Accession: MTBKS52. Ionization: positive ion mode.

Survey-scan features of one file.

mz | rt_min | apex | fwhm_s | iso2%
139.966 | 0.08 | 1.3e1 | 5 | -
303.881 | 0.13 | 9.1e0 | 5 | -
114.968 | 0.14 | 1.1e1 | 4 | -
186.957 | 0.17 | 2.4e1 | 8 | -
143.964 | 0.19 | 2.0e1 | 10 | -
142.962 | 0.19 | 1.4e1 | 5 | -
143.958 | 0.20 | 2.3e1 | 7 | -
258.886 | 0.24 | 1.2e1 | 6 | -
195.914 | 0.30 | 1.2e1 | 5 | -
241.889 | 0.31 | 1.7e1 | 6 | -
142.965 | 0.33 | 1.3e1 | 8 | -
114.969 | 0.33 | 1.1e1 | 6 | -
159.965 | 0.33 | 1.0e1 | 12 | -
186.960 | 0.34 | 2.7e1 | 7 | -
115.968 | 0.34 | 9.1e0 | 4 | -
118.944 | 0.36 | 1.3e1 | 10 | -
241.889 | 0.39 | 1.4e1 | 7 | -
128.951 | 0.42 | 4.0e1 | 9 | -
135.948 | 0.42 | 1.7e1 | 15 | -
112.960 | 0.42 | 1.2e1 | 16 | -
139.024 | 0.42 | 1.1e1 | 5 | -
186.958 | 0.43 | 2.5e1 | 4 | -
241.884 | 0.44 | 1.0e1 | 6 | -
143.957 | 0.46 | 2.3e1 | 4 | -
107.954 | 0.46 | 1.3e1 | 5 | -
135.954 | 0.47 | 1.5e1 | 3 | -
186.962 | 0.56 | 2.9e1 | 11 | -
139.968 | 0.56 | 1.1e1 | 4 | -
143.960 | 0.57 | 2.5e1 | 25 | -
145.930 | 0.59 | 2.5e1 | 13 | -
107.951 | 0.60 | 1.0e1 | 8 | -
128.954 | 0.62 | 3.5e1 | 13 | -
117.934 | 0.63 | 2.5e1 | 7 | -
139.965 | 0.63 | 9.1e0 | 5 | -
118.945 | 0.63 | 1.4e1 | 9 | -
112.956 | 0.65 | 1.0e1 | 4 | -
111.028 | 0.65 | 9.1e0 | 10 | -
146.165 | 0.68 | 4.1e1 | 4 | -
105.003 | 0.70 | 4.5e1 | 4 | -
555.859 | 0.70 | 4.2e1 | 3 | -
132.999 | 0.70 | 3.7e1 | 3 | -
753.859 | 0.70 | 3.2e1 | 3 | -
681.828 | 0.70 | 2.6e1 | 2 | -
646.828 | 0.70 | 2.4e1 | 4 | -
153.037 | 0.70 | 2.1e1 | 4 | -
927.800 | 0.70 | 1.5e1 | 2 | -
285.895 | 0.70 | 1.3e1 | 3 | -
496.908 | 0.71 | 4.4e1 | 3 | -
300.900 | 0.71 | 4.3e1 | 3 | -
674.823 | 0.71 | 3.9e1 | 3 | -
614.879 | 0.71 | 3.7e1 | 3 | -
116.988 | 0.71 | 3.4e1 | 4 | -
451.901 | 0.71 | 3.1e1 | 3 | -
700.805 | 0.71 | 3.0e1 | 3 | -
271.944 | 0.71 | 2.7e1 | 2 | -
755.848 | 0.71 | 2.7e1 | 3 | -
870.826 | 0.71 | 2.4e1 | 2 | -
872.814 | 0.71 | 2.4e1 | 3 | -
697.870 | 0.71 | 1.5e1 | 3 | -
885.802 | 0.71 | 1.3e1 | 3 | -
470.911 | 0.71 | 1.3e1 | 3 | -
228.973 | 0.71 | 1.2e1 | 2 | -
525.909 | 0.72 | 4.6e1 | 3 | -
441.876 | 0.72 | 4.4e1 | 3 | -
123.042 | 0.72 | 3.5e1 | 4 | -
265.929 | 0.72 | 3.0e1 | 3 | -
483.855 | 0.72 | 2.9e1 | 3 | -
244.867 | 0.72 | 2.9e1 | 3 | -
130.021 | 0.72 | 2.7e1 | 3 | -
156.018 | 0.72 | 2.1e1 | 4 | -
105.964 | 0.72 | 1.7e1 | 3 | -
447.833 | 0.72 | 1.5e1 | 3 | -
501.877 | 0.72 | 1.3e1 | 4 | -
606.863 | 0.72 | 1.2e1 | 2 | -
215.918 | 0.73 | 4.6e1 | 4 | -
256.944 | 0.73 | 3.7e1 | 3 | -
418.859 | 0.73 | 1.0e1 | 4 | -
102.024 | 0.74 | 1.0e1 | 3 | -
1270.426 | 0.78 | 5.0e1 | 3 | -
955.546 | 0.79 | 5.0e1 | 3 | -
1169.426 | 0.79 | 4.2e1 | 2 | -
1256.410 | 0.79 | 4.4e1 | 2 | -
120.066 | 0.85 | 4.3e1 | 3 | -
173.022 | 0.85 | 1.4e1 | 3 | -
149.066 | 0.85 | 4.9e1 | 4 | -
109.026 | 0.85 | 1.6e1 | 3 | -
225.017 | 0.86 | 2.0e1 | 3 | -
118.086 | 0.87 | 5.2e1 | 3 | -
177.062 | 0.87 | 3.6e1 | 5 | -
249.038 | 0.88 | 3.7e1 | 3 | -
262.104 | 0.88 | 1.3e1 | 4 | -
255.110 | 0.89 | 5.0e1 | 5 | -
565.225 | 0.89 | 2.2e1 | 3 | -
130.966 | 0.90 | 1.3e1 | 5 | -
161.093 | 0.92 | 3.4e1 | 4 | -
708.223 | 0.94 | 4.9e1 | 3 | -
489.195 | 0.94 | 4.9e1 | 3 | -
1569.484 | 0.94 | 4.2e1 | 2 | -
324.060 | 0.94 | 3.7e1 | 3 | -
1409.419 | 0.94 | 3.3e1 | 3 | -
